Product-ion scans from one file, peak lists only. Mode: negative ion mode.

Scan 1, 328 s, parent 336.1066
165.1282:1719
207.1388:9936
251.1286:9999
336.1075:1257

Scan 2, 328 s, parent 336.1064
179.0561:1086
181.0717:445
202.0788:468
251.1290:9999
252.1322:1559
293.1395:2397
294.1429:431

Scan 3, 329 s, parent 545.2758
545.2756:9999

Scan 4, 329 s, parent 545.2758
202.0788:9999
293.1394:5141

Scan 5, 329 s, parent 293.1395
293.1395:9999

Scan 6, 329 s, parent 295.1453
293.1395:9999

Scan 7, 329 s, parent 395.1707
395.1708:9999

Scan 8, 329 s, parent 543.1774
543.1773:9999

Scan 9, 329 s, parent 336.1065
202.0788:574
207.1389:3379
251.1288:9999
336.1087:4877

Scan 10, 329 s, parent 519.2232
519.2234:9999

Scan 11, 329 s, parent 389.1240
389.1240:9999

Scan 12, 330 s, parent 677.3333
677.3334:9999

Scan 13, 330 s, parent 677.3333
202.0788:964
207.1389:1894
251.1289:9999

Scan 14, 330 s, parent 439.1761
439.1761:9999

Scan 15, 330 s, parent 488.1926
61.9884:9999
202.0788:731

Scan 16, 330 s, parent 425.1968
397.2018:1106
425.1971:9999

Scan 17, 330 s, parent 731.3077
731.3077:9999

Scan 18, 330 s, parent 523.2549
523.2548:9999

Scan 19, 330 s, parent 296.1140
296.1140:9999

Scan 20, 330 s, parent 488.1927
61.9885:9999
202.0788:453

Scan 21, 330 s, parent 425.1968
425.1968:9999

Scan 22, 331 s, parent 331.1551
331.1552:9999

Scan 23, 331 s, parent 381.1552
381.1550:9999

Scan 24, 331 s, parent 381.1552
202.0788:1073
251.1287:419
275.1652:913
301.1445:1792
319.1553:1007
337.2385:9999
381.1551:8676

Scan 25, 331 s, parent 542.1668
542.1669:9999

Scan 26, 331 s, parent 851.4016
851.4017:9999

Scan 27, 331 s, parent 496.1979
496.1978:9999

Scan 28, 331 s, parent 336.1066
336.1066:9999

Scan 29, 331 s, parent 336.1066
202.0788:811
207.1389:3466
251.1287:9999
336.1063:5229

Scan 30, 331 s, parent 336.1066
207.1390:3706
251.1288:9999
336.1066:5004

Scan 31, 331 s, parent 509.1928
509.1929:9999

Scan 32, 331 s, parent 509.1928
188.0717:666
202.0788:1297
389.1869:2239
432.1690:1355
433.1764:1014
450.1798:1522
509.1929:9999

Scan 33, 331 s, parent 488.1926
61.9884:9999
202.0788:1079

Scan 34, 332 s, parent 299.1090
296.1138:459
299.1090:9999

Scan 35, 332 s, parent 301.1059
96.9602:912
202.0788:784
257.0945:388
263.1322:5595
265.1295:874
283.0746:352
301.1086:9999

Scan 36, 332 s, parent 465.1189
465.1187:9999

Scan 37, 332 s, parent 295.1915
295.1915:9999

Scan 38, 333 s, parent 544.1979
544.1980:9999

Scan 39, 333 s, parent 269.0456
269.0456:9999

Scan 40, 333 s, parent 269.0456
269.0457:9999

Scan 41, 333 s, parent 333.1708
333.1708:9999

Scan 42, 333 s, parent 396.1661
396.1661:9999

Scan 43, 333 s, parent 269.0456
269.0454:9999

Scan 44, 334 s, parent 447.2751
61.9884:890
150.0687:1131
194.0586:4650
447.2756:9999

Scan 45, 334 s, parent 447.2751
447.2750:9999

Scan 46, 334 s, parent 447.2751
61.9884:1128
150.0688:1177
194.0586:4748
447.2762:9999

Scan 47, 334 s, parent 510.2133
510.2133:9999

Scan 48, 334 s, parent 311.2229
311.2229:9999

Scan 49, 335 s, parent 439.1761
439.1761:9999

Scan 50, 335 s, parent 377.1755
377.1755:9999

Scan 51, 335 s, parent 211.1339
207.1390:395
211.1339:9999

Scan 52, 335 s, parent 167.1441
167.1441:9999

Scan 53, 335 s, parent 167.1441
167.1442:9999

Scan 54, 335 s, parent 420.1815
420.1815:9999

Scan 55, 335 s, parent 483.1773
483.1772:9999

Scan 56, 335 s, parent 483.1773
61.9884:9999
202.0788:529
396.1405:1059
414.1504:753

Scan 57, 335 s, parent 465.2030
465.2029:9999

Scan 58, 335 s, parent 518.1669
518.1668:9999

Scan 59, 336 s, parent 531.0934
527.0985:2346
531.0931:9999

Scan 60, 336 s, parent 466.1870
466.1870:9999
